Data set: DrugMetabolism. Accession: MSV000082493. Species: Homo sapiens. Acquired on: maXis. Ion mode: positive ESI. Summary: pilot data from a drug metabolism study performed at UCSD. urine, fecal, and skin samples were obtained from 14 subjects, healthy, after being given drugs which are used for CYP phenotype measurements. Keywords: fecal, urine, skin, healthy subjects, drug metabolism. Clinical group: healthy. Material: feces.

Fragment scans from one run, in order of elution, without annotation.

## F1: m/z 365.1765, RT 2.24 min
137.051(103)
142.037(82)
182.058(82)
213.088(74)
224.940(96)
235.008(113)
246.136(74)
261.054(78)
261.876(71)
301.152(78)
305.108(85)
309.177(85)
310.070(74)
322.097(113)
327.072(96)
330.017(99)
343.180(92)
345.082(138)
347.160(230)
348.171(99)
357.692(82)
365.176(1000)

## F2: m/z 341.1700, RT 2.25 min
127.070(49)
143.061(40)
150.048(55)
163.058(53)
163.076(74)
164.077(62)
183.044(49)
188.090(53)
197.055(45)
221.137(45)
261.165(47)
281.118(110)
282.119(42)
317.032(61)
323.165(59)
324.823(45)
328.127(47)
337.047(59)
339.017(49)
339.101(106)
339.199(57)
341.173(1000)

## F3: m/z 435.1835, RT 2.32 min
86.089(34)
135.064(58)
170.058(34)
206.109(38)
213.031(35)
234.100(41)
270.107(39)
299.083(39)
327.174(33)
331.920(35)
361.148(97)
362.148(51)
384.119(38)
396.187(33)
396.861(37)
404.030(33)
410.187(35)
414.253(39)
418.234(38)
424.162(33)
431.227(52)
435.187(1000)

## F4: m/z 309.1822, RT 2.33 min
147.093(69)
168.106(69)
170.051(60)
193.093(72)
206.057(72)
216.062(92)
220.834(62)
221.977(72)
224.905(60)
234.959(65)
249.064(74)
254.109(67)
264.018(60)
275.089(166)
275.914(69)
279.064(74)
280.121(77)
280.990(87)
285.143(89)
307.137(107)
307.202(72)
309.182(1000)

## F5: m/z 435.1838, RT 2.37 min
138.045(49)
150.080(44)
191.049(53)
217.154(47)
275.222(50)
276.141(46)
280.050(47)
309.674(53)
320.112(64)
343.085(71)
354.011(61)
361.155(41)
392.217(63)
400.781(47)
420.175(44)
424.185(46)
427.507(55)
428.182(49)
432.860(46)
433.201(358)
433.266(44)
435.185(1000)

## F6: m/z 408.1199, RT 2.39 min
113.035(571)
154.022(429)
156.977(333)
189.124(333)
198.079(412)
254.071(524)
266.035(412)
279.046(714)
280.118(333)
290.158(429)
297.050(1000)
299.060(476)
299.983(412)
309.086(349)
315.097(412)
315.204(460)
319.093(539)
327.135(587)
347.194(492)
396.479(682)
399.213(651)
406.158(365)

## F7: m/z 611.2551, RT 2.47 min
175.070(100)
204.086(100)
247.137(87)
251.077(84)
281.139(84)
337.121(90)
351.183(119)
353.106(84)
358.891(80)
422.195(80)
434.327(87)
439.123(119)
468.097(103)
493.171(93)
504.158(125)
514.193(103)
535.062(84)
553.275(93)
561.543(109)
583.075(109)
588.297(90)
611.251(1000)

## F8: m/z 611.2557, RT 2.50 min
130.073(82)
153.054(103)
315.059(107)
329.149(82)
337.097(107)
349.233(148)
379.209(86)
387.057(93)
403.031(100)
417.171(93)
424.237(103)
443.164(86)
443.214(93)
481.071(137)
483.112(89)
485.189(120)
574.157(96)
593.521(96)
608.777(107)
609.213(151)
609.254(96)
611.251(1000)

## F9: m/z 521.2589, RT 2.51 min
133.081(102)
136.105(74)
178.044(74)
225.099(74)
247.107(94)
271.116(88)
292.980(74)
299.168(74)
311.141(91)
336.174(74)
337.105(102)
338.116(74)
342.021(114)
399.201(82)
406.054(85)
431.055(91)
461.301(74)
462.812(85)
478.975(82)
509.778(80)
519.155(74)
521.256(1000)

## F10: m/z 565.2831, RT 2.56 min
184.042(28)
186.037(29)
221.040(20)
230.149(23)
249.074(21)
265.118(22)
337.105(170)
364.652(20)
365.082(44)
373.088(20)
381.115(24)
390.114(44)
392.218(25)
497.505(25)
527.638(22)
528.120(22)
545.108(25)
549.288(36)
562.252(22)
563.140(30)
563.246(47)
565.283(1000)

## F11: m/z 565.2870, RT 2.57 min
138.030(68)
178.124(78)
249.069(73)
251.124(80)
254.113(78)
266.023(73)
267.143(118)
300.161(83)
319.049(83)
337.102(88)
342.045(70)
361.211(85)
391.090(85)
415.263(85)
444.985(73)
470.109(78)
488.195(80)
542.108(70)
562.195(90)
563.125(83)
563.169(166)
565.283(1000)

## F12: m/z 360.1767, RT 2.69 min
89.059(62)
111.075(54)
163.074(228)
180.097(65)
201.098(52)
219.063(52)
241.147(67)
276.992(60)
277.083(104)
291.099(57)
293.143(70)
302.102(52)
313.061(65)
327.675(80)
333.107(60)
342.117(80)
343.181(62)
344.185(75)
345.089(60)
352.651(83)
358.173(88)
360.176(1000)

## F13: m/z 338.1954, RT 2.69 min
89.054(1000)
91.057(273)
122.057(390)
122.092(325)
133.082(597)
140.106(325)
164.064(299)
166.082(325)
167.077(273)
183.092(299)
188.103(831)
235.055(325)
250.047(338)
262.128(299)
266.976(546)
267.159(338)
273.155(299)
275.212(273)
277.104(338)
304.071(325)
315.121(429)
336.110(286)

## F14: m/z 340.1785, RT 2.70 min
116.068(50)
126.084(72)
133.071(54)
134.095(70)
135.041(61)
171.061(72)
173.106(59)
188.105(65)
221.022(47)
225.038(81)
233.097(65)
272.145(77)
277.100(63)
283.153(63)
296.101(52)
305.181(88)
321.167(137)
329.691(50)
337.668(50)
338.070(65)
338.110(809)
340.175(1000)

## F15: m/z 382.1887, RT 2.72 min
116.996(49)
118.989(58)
121.057(72)
133.072(77)
144.072(49)
165.089(49)
179.069(47)
180.101(105)
186.047(75)
187.101(53)
188.102(54)
238.060(46)
261.136(47)
288.091(46)
311.153(61)
342.991(54)
347.176(58)
358.008(51)
364.188(60)
370.036(53)
380.189(111)
382.190(1000)

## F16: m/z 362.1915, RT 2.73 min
89.059(82)
105.037(54)
124.070(79)
144.076(103)
147.032(58)
166.060(52)
172.128(66)
180.106(60)
206.043(64)
217.097(67)
219.140(82)
232.131(73)
240.104(52)
240.123(60)
247.186(58)
259.060(60)
277.175(52)
281.098(71)
297.155(54)
320.166(60)
360.188(67)
362.190(1000)

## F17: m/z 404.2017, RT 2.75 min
173.001(32)
180.102(35)
199.073(42)
217.098(34)
218.089(34)
224.194(42)
238.057(49)
255.123(37)
274.044(39)
274.135(34)
310.088(45)
324.090(41)
338.126(73)
345.107(41)
348.158(37)
360.141(35)
369.161(41)
373.216(48)
384.179(35)
393.242(49)
401.678(38)
404.202(1000)

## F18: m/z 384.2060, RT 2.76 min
90.058(36)
133.082(36)
144.073(66)
156.065(32)
166.100(39)
180.098(41)
185.069(49)
188.102(34)
215.130(38)
232.129(49)
240.097(39)
265.151(36)
303.158(33)
319.109(33)
354.894(48)
355.090(32)
373.213(39)
374.217(34)
381.709(37)
382.177(49)
382.212(69)
384.205(1000)

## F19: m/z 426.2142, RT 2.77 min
153.049(18)
163.079(19)
165.069(21)
180.101(39)
186.083(21)
214.066(17)
252.129(22)
260.141(20)
270.102(17)
278.215(35)
288.096(23)
300.963(19)
302.149(30)
302.939(19)
360.211(18)
400.487(26)
403.191(20)
409.187(21)
423.708(43)
424.215(22)
424.241(24)
426.215(1000)

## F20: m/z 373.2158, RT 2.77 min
109.093(142)
119.080(85)
121.097(97)
133.079(97)
135.112(232)
144.073(132)
175.145(177)
181.100(105)
186.960(87)
193.155(212)
201.070(82)
211.167(1000)
212.172(172)
218.104(85)
229.138(107)
280.081(85)
287.142(122)
312.123(122)
327.191(132)
327.996(127)
332.094(80)
371.681(80)

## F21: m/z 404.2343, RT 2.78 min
80.047(527)
89.056(727)
97.096(509)
133.082(564)
141.091(527)
144.076(564)
163.071(1000)
168.104(509)
177.111(873)
180.068(636)
208.131(564)
211.108(600)
228.126(564)
233.125(527)
248.081(618)
254.145(946)
263.027(582)
272.153(509)
302.028(564)
355.435(582)
388.057(582)
396.676(654)

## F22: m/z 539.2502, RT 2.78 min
180.099(78)
181.103(28)
207.079(35)
235.063(36)
248.097(23)
319.166(21)
337.106(31)
399.686(21)
414.167(1000)
415.168(195)
416.182(30)
426.207(21)
501.227(22)
502.235(20)
539.254(203)

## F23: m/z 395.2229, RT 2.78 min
89.054(1000)
133.083(592)
134.086(265)
166.085(197)
177.111(538)
186.059(204)
188.103(272)
197.114(204)
211.092(388)
217.098(367)
231.101(238)
245.070(517)
263.070(204)
265.154(320)
272.124(857)
283.175(197)
300.176(204)
309.168(204)
337.104(259)
370.716(259)
393.171(204)
393.200(313)

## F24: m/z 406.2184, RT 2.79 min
89.053(28)
124.046(24)
130.082(24)
133.085(27)
149.061(29)
167.068(37)
177.111(55)
185.111(30)
240.116(35)
241.137(24)
285.172(25)
294.998(24)
302.158(29)
305.105(34)
305.144(25)
356.137(29)
372.075(36)
388.180(25)
395.227(26)
403.712(73)
404.218(46)
406.217(1000)

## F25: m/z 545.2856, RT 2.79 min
89.057(121)
177.122(67)
203.117(63)
233.078(85)
243.121(76)
245.060(74)
287.149(103)
313.166(67)
337.100(476)
353.133(67)
355.128(79)
370.658(81)
381.055(63)
437.125(70)
455.197(70)
486.222(72)
528.205(67)
534.291(99)
542.274(249)
543.193(67)
543.239(79)
545.285(1000)

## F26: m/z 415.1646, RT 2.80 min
120.076(42)
136.109(42)
144.079(42)
157.082(47)
189.038(43)
199.100(42)
213.105(43)
227.051(153)
233.165(55)
245.068(425)
246.073(103)
261.039(58)
263.076(776)
264.081(126)
265.087(81)
305.042(55)
321.113(63)
328.069(45)
359.063(48)
364.717(53)
413.199(61)
415.161(1000)

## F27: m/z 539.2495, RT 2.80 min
168.077(27)
180.102(240)
181.102(51)
207.076(50)
241.054(25)
248.094(63)
249.089(29)
263.070(30)
305.187(36)
309.115(26)
345.157(25)
349.160(49)
351.172(39)
352.142(29)
353.099(42)
399.136(25)
414.165(1000)
415.166(278)
416.176(25)
520.230(35)
537.211(31)
539.251(249)

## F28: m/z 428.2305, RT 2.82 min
89.056(79)
133.082(89)
147.113(30)
177.114(35)
180.097(62)
181.065(29)
224.136(39)
261.047(61)
268.119(31)
298.094(35)
303.144(36)
321.095(32)
341.731(35)
372.229(29)
387.074(69)
395.072(29)
417.270(56)
423.434(32)
425.728(57)
426.213(86)
426.712(42)
428.231(1000)

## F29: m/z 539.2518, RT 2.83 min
180.099(354)
181.102(57)
189.060(27)
207.074(26)
217.060(87)
218.064(29)
235.070(107)
248.094(21)
303.172(23)
414.166(1000)
415.168(318)
416.173(64)
537.313(30)
539.249(241)

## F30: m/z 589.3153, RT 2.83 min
89.054(43)
133.082(52)
134.094(54)
217.102(28)
243.097(27)
261.134(36)
268.112(30)
305.162(45)
349.183(28)
362.880(29)
534.787(37)
544.485(29)
545.886(30)
551.138(36)
578.310(46)
578.821(93)
586.300(174)
586.809(85)
587.222(40)
587.309(132)
587.805(38)
589.312(1000)

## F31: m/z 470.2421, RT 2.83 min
119.084(59)
133.082(46)
157.084(52)
167.069(46)
180.100(138)
181.055(59)
188.107(62)
210.112(62)
274.034(48)
297.164(55)
303.170(68)
342.133(86)
343.134(63)
345.137(49)
433.182(57)
436.192(55)
437.221(48)
459.237(52)
467.231(60)
468.266(90)
468.300(84)
470.243(1000)

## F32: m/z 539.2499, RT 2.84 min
180.100(504)
181.103(49)
189.063(40)
207.077(40)
217.061(110)
218.059(35)
235.074(43)
248.091(30)
414.165(1000)
415.169(305)
416.170(55)
537.122(22)
539.251(311)

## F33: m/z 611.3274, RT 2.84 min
177.108(34)
180.099(32)
243.126(41)
266.140(37)
303.167(33)
305.159(61)
337.103(34)
344.168(62)
349.184(34)
437.238(32)
486.259(46)
525.300(33)
569.311(35)
578.326(40)
600.337(89)
600.827(50)
608.311(285)
608.818(171)
609.257(37)
609.312(32)
609.357(54)
611.325(1000)

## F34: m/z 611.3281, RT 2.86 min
89.056(87)
133.082(168)
155.068(78)
163.103(34)
177.114(101)
231.114(39)
294.165(43)
344.172(46)
437.245(52)
440.220(39)
454.160(42)
465.266(36)
471.284(43)
486.256(50)
509.257(57)
585.206(43)
600.329(44)
606.275(37)
608.328(145)
608.830(86)
609.327(114)
611.327(1000)

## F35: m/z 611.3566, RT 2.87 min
87.040(423)
89.052(551)
133.085(961)
174.080(436)
175.095(448)
177.111(948)
180.101(526)
196.108(372)
219.127(500)
221.111(372)
250.147(372)
313.136(372)
370.008(397)
382.222(410)
467.236(487)
473.195(372)
524.763(384)
528.092(436)
578.585(461)
608.329(679)
608.824(718)
609.318(1000)

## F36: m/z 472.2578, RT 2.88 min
133.073(85)
144.075(77)
166.089(149)
188.102(157)
207.140(70)
208.097(72)
232.127(75)
254.143(62)
336.175(89)
347.170(122)
348.130(70)
356.231(62)
415.066(66)
423.190(75)
454.829(62)
469.249(91)
469.303(75)
469.780(145)
470.242(108)
470.323(81)
470.750(68)
472.258(1000)

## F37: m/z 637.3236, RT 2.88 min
87.040(20)
89.055(34)
195.121(18)
271.147(17)
272.144(17)
285.157(16)
343.167(106)
344.174(286)
345.175(34)
468.243(19)
469.257(79)
470.265(32)
512.228(66)
589.838(18)
633.343(30)
633.838(138)
634.183(17)
634.336(75)
634.849(43)
635.304(65)
635.365(19)
637.325(1000)

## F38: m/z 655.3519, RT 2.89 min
89.055(71)
133.080(86)
177.109(60)
206.114(53)
208.096(72)
278.120(77)
305.156(58)
322.108(55)
331.201(165)
332.205(45)
337.106(74)
338.110(98)
349.186(47)
393.212(33)
403.210(33)
437.236(40)
644.361(146)
644.852(49)
652.339(127)
652.847(126)
653.370(45)
655.350(1000)

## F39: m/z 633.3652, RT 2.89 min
89.055(134)
133.079(292)
162.097(86)
175.093(111)
177.111(200)
180.097(101)
184.114(84)
221.139(97)
283.173(171)
338.192(103)
343.164(418)
344.173(1000)
375.198(113)
468.256(142)
469.260(241)
512.237(185)
515.295(86)
584.085(88)
630.321(124)
630.831(123)
631.334(226)
631.836(86)

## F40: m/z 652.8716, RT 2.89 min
87.042(77)
89.055(165)
133.082(157)
177.115(79)
208.109(93)
208.135(75)
211.128(79)
221.148(79)
261.131(110)
265.161(69)
322.114(90)
331.204(614)
332.199(143)
337.104(1000)
338.107(188)
393.213(77)
437.233(183)
481.251(73)
644.357(205)
644.858(179)
645.371(80)
650.310(88)

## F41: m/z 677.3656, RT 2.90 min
89.056(34)
133.082(24)
177.110(23)
199.092(22)
287.148(25)
299.098(22)
309.184(22)
337.100(30)
365.130(84)
393.203(25)
481.263(24)
622.352(25)
644.867(36)
666.376(101)
666.885(37)
667.380(44)
674.356(260)
674.861(127)
675.260(22)
675.368(56)
675.865(34)
677.364(1000)

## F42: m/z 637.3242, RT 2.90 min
133.073(41)
295.161(41)
301.153(41)
303.173(54)
325.166(44)
333.125(45)
343.168(190)
344.172(446)
345.172(190)
468.765(49)
469.254(102)
470.259(75)
485.219(54)
512.243(127)
514.651(50)
574.114(50)
595.197(50)
633.836(99)
634.339(45)
634.834(49)
635.193(45)
637.321(1000)

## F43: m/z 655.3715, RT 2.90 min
87.041(589)
89.054(1000)
133.082(855)
155.066(278)
177.109(371)
180.103(364)
207.060(265)
208.152(305)
217.104(311)
250.092(298)
278.119(325)
303.171(715)
331.200(583)
337.107(583)
338.104(755)
339.113(285)
375.201(318)
644.351(311)
644.848(404)
652.346(735)
652.849(828)
653.357(417)

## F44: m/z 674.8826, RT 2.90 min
89.055(244)
133.082(186)
177.109(182)
254.235(136)
283.147(145)
287.147(128)
305.158(281)
331.143(140)
349.182(140)
366.147(136)
367.196(165)
387.138(169)
393.213(240)
481.267(132)
525.060(136)
551.542(140)
564.137(132)
644.225(132)
650.006(157)
653.348(140)
666.375(1000)
666.866(418)

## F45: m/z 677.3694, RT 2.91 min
89.055(64)
133.084(106)
177.117(37)
180.105(63)
243.123(54)
261.129(35)
287.151(56)
338.692(39)
365.135(59)
366.140(48)
481.259(35)
569.305(35)
635.362(45)
666.373(145)
666.892(83)
667.369(37)
674.359(90)
674.884(165)
675.338(43)
675.390(48)
675.850(60)
677.365(1000)

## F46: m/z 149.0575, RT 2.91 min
91.050(6)
105.028(135)
106.028(7)
131.982(7)
149.057(1000)

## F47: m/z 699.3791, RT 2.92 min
89.056(35)
177.086(31)
177.105(24)
180.100(37)
181.047(32)
233.078(33)
243.124(30)
400.231(36)
493.172(30)
511.225(28)
526.294(30)
570.312(28)
613.855(26)
654.534(27)
688.398(45)
688.897(50)
689.907(25)
696.370(139)
696.872(170)
697.357(47)
697.398(37)
699.377(1000)

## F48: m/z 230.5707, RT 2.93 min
81.034(29)
105.029(1000)
106.032(147)
107.036(41)
145.015(82)
149.058(256)
150.062(232)
160.987(123)
163.026(188)
165.990(28)
178.043(34)
179.000(299)
181.036(202)
197.010(577)
201.111(27)
202.015(32)
207.054(213)
212.097(41)
215.020(454)
216.041(31)
217.062(27)
225.064(201)

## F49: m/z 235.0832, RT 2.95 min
157.065(79)
188.151(65)
199.170(58)
213.097(60)
216.096(76)
233.078(1000)
233.109(79)
235.083(911)

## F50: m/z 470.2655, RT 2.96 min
129.065(38)
152.109(36)
180.095(36)
184.074(36)
225.069(37)
230.100(33)
233.080(86)
240.101(37)
261.109(201)
263.116(48)
285.166(33)
303.173(36)
316.153(39)
345.180(209)
345.420(41)
346.181(51)
366.151(39)
424.655(38)
426.132(38)
440.197(46)
468.292(57)
470.263(1000)

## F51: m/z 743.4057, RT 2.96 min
89.053(117)
133.082(130)
177.110(66)
185.097(58)
191.098(65)
247.132(62)
349.201(51)
389.737(58)
415.254(54)
478.955(51)
511.210(52)
525.287(75)
538.188(54)
552.196(54)
597.188(52)
732.389(52)
737.955(54)
740.389(223)
740.889(172)
741.386(55)
741.430(103)
743.401(1000)

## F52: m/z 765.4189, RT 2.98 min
81.029(38)
89.055(96)
133.085(80)
169.099(36)
177.108(43)
191.109(36)
221.139(39)
254.146(36)
327.210(43)
372.697(43)
378.098(41)
397.214(35)
438.230(36)
641.389(42)
690.942(46)
754.426(54)
754.921(67)
755.445(75)
762.403(158)
762.937(87)
763.416(145)
765.416(1000)

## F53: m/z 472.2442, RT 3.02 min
83.081(56)
168.062(64)
180.099(772)
181.103(219)
275.181(44)
292.065(44)
297.129(43)
303.172(1000)
304.172(153)
345.171(44)
346.134(99)
347.157(470)
348.168(115)
357.048(50)
375.079(44)
377.205(49)
396.138(50)
412.167(58)
435.208(47)
469.227(44)
470.271(50)
472.244(517)

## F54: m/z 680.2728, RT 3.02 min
173.022(96)
180.104(102)
206.117(188)
208.137(134)
209.134(79)
246.136(96)
276.111(85)
278.119(288)
322.111(269)
323.116(145)
324.108(104)
331.204(1000)
332.202(296)
337.109(162)
365.136(158)
367.212(98)
447.191(190)
448.202(134)
466.524(90)
555.198(192)
588.582(87)
680.265(213)

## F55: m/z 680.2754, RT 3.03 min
103.120(115)
206.117(244)
232.135(162)
244.131(114)
278.121(216)
306.125(70)
322.109(566)
323.121(97)
331.200(1000)
332.201(322)
337.118(91)
361.198(86)
365.141(148)
369.225(97)
403.202(148)
447.197(313)
448.195(81)
511.198(123)
555.187(167)
557.190(71)
678.355(81)
680.276(227)

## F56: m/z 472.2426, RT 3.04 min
126.089(94)
137.058(100)
140.069(100)
180.101(809)
181.103(228)
234.084(91)
241.145(134)
249.078(88)
300.125(128)
303.170(781)
346.132(88)
347.127(252)
347.158(428)
348.167(164)
351.119(85)
427.229(88)
431.129(97)
452.216(100)
452.266(103)
469.264(182)
469.342(100)
472.243(1000)

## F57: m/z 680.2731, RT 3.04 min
206.117(321)
208.134(273)
276.104(81)
278.119(544)
305.132(95)
320.103(108)
322.106(394)
323.119(135)
324.120(87)
331.201(1000)
332.204(213)
337.103(136)
365.140(263)
369.218(81)
404.210(81)
447.197(229)
448.199(113)
511.212(79)
555.193(446)
556.195(106)
678.349(89)
680.274(190)

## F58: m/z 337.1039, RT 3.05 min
124.072(8)
125.079(14)
126.089(23)
160.071(8)
166.080(10)
168.102(9)
171.062(8)
172.938(11)
205.109(13)
269.027(9)
275.067(9)
277.072(13)
277.133(9)
316.144(25)
318.665(9)
324.137(19)
325.152(200)
325.651(80)
326.157(21)
335.029(8)
335.174(13)
337.104(1000)

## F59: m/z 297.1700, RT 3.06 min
83.082(367)
124.072(86)
125.083(80)
126.089(1000)
127.096(99)
152.066(87)
160.074(72)
161.091(57)
164.067(87)
166.087(86)
180.099(135)
182.080(65)
216.106(67)
235.115(67)
239.143(57)
268.166(143)
271.139(70)
273.160(63)
279.198(72)
283.135(59)
285.157(192)
297.171(249)

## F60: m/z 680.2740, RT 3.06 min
133.083(76)
206.117(311)
207.118(84)
208.133(299)
232.127(78)
278.122(302)
279.120(87)
305.134(90)
322.109(542)
323.114(97)
331.202(1000)
332.204(266)
337.100(120)
365.134(91)
403.206(140)
447.202(187)
448.195(98)
449.208(90)
511.194(170)
553.162(85)
555.188(322)
680.272(285)

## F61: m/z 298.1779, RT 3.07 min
83.081(174)
96.081(49)
98.095(45)
105.032(57)
126.088(1000)
127.087(79)
134.094(36)
166.088(45)
170.081(36)
178.088(107)
180.101(45)
185.131(52)
197.095(59)
216.892(38)
248.057(37)
266.161(38)
268.169(129)
272.160(67)
277.029(44)
283.153(44)
285.158(213)
298.181(284)

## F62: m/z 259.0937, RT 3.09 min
153.100(60)
174.963(48)
182.121(67)
198.965(55)
209.056(60)
215.089(62)
228.073(48)
233.012(76)
234.072(48)
237.052(73)
241.119(41)
259.096(1000)

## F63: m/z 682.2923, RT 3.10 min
206.118(255)
207.122(118)
208.132(640)
209.136(84)
246.151(107)
278.122(153)
280.138(133)
291.167(56)
322.113(170)
323.113(68)
331.199(1000)
332.205(216)
333.216(508)
334.218(103)
337.109(55)
365.135(65)
371.234(219)
405.222(324)
406.229(91)
447.195(55)
449.213(201)
682.287(116)
